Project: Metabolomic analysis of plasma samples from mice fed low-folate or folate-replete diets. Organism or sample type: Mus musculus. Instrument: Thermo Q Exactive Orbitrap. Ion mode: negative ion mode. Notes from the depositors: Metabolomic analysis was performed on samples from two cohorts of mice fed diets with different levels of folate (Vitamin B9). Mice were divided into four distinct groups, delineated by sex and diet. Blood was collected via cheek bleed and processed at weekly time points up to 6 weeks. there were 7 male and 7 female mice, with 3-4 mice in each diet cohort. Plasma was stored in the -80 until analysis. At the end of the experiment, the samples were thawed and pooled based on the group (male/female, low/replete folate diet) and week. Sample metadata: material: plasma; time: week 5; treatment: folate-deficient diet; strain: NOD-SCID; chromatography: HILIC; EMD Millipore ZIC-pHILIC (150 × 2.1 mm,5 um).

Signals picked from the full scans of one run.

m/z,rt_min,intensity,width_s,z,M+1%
125.025,9.21,2.4e5,18,-,-
139.985,9.21,1.9e5,18,-,-
148.991,9.21,1.0e5,15,-,-
265.148,9.21,6.1e4,22,-,-
222.805,9.21,6.1e4,15,-,-
171.835,9.21,5.7e4,7,-,-
282.066,9.21,5.4e4,10,-,-
295.016,9.21,4.6e4,12,-,-
341.896,9.21,4.5e4,8,-,-
444.088,9.23,2.9e5,27,-,-
300.121,9.23,1.8e5,15,-,-
162.049,9.23,1.4e5,21,-,-
238.987,9.23,1.2e5,18,-,-
347.076,9.23,1.2e5,35,-,-
247.130,9.23,8.2e4,12,-,-
367.074,9.23,5.6e4,8,-,-
260.078,9.23,4.9e4,8,-,-
116.929,9.23,4.5e4,9,-,-
766.545,9.23,4.1e4,64,-,-
554.161,9.25,3.8e5,32,-,-
261.055,9.25,3.1e5,10,-,-
239.065,9.25,2.4e5,8,-,-
147.066,9.25,2.1e5,5,-,-
205.018,9.25,1.8e5,10,-,-
322.114,9.25,1.1e5,8,-,-
227.065,9.25,1.0e5,7,-,-
822.581,9.25,6.5e4,56,-,-
331.125,9.25,6.4e4,5,-,-
266.071,9.25,5.5e4,7,-,-
534.160,9.25,5.4e4,6,-,-
204.056,9.25,4.3e4,12,-,-
174.099,9.25,3.8e4,37,-,-
181.029,9.27,4.6e5,12,-,-
356.151,9.27,2.8e5,10,-,-
535.157,9.27,2.4e5,8,-,-
288.076,9.27,1.9e5,8,-,-
187.109,9.27,1.8e5,10,-,-
549.057,9.27,1.2e5,12,-,-
231.099,9.27,9.1e4,25,-,-
159.078,9.27,8.7e4,7,-,-
553.163,9.27,5.5e4,9,-,-
282.924,9.27,5.0e4,6,-,-
232.083,9.27,4.5e4,5,-,-
986.692,9.27,4.0e4,20,-,-
187.073,9.29,3.8e5,10,-,-
360.012,9.29,3.2e5,12,-,-
108.013,9.29,2.9e5,7,-,-
333.112,9.29,2.5e5,7,-,-
139.007,9.29,2.3e5,36,-,-
367.082,9.29,2.1e5,30,-,-
329.088,9.29,1.5e5,8,-,-
459.171,9.29,1.4e5,7,-,-
385.093,9.29,1.2e5,7,-,-
403.104,9.29,9.9e4,8,-,-
281.028,9.29,9.5e4,10,-,-
902.629,9.29,9.2e4,7,-,-
494.168,9.29,7.9e4,8,-,-
548.061,9.29,7.0e4,13,-,-
475.167,9.29,6.8e4,6,-,-
503.147,9.29,6.7e4,7,-,-
315.102,9.29,6.7e4,13,-,-
402.166,9.29,5.8e4,8,-,-
888.569,9.29,4.7e4,16,-,-
321.081,9.31,5.1e5,14,-,-
379.070,9.31,3.5e5,16,1,17
481.165,9.31,3.0e5,7,1,15
495.165,9.31,2.8e5,9,-,-
125.036,9.31,2.5e5,12,-,-
276.064,9.31,1.3e5,7,-,-
183.018,9.31,8.7e4,9,-,-
514.103,9.31,8.2e4,8,-,-
332.116,9.31,7.2e4,7,-,-
280.926,9.31,7.1e4,7,-,-
930.659,9.31,6.6e4,9,-,-
126.056,9.31,5.9e4,7,-,-
82.030,9.31,5.7e4,15,-,-
649.217,9.31,5.2e4,7,-,-
180.088,9.31,4.8e4,8,-,-
229.072,9.31,4.8e4,78,-,-
173.082,9.31,4.6e4,31,-,-
263.125,9.31,4.6e4,8,-,-
396.096,9.31,4.2e4,8,-,-
109.041,9.33,4.6e5,9,-,-
458.127,9.33,2.5e5,8,-,-
124.002,9.33,2.1e5,5,-,-
188.105,9.33,1.7e5,12,-,-
291.132,9.33,9.5e4,5,-,-
95.976,9.33,7.9e4,6,-,-
438.985,9.33,7.1e4,16,-,-
110.025,9.33,4.7e4,109,-,-
136.041,9.33,3.5e4,20,-,-
432.131,9.35,4.7e5,8,1,14
335.096,9.35,3.3e5,24,-,-
319.028,9.35,3.2e5,10,-,-
382.049,9.35,3.2e5,12,-,-
202.073,9.35,2.7e5,12,-,-
460.110,9.35,2.4e5,8,-,-
259.013,9.35,1.7e5,19,-,-
181.966,9.35,9.4e4,9,-,-
123.970,9.35,8.1e4,17,-,-
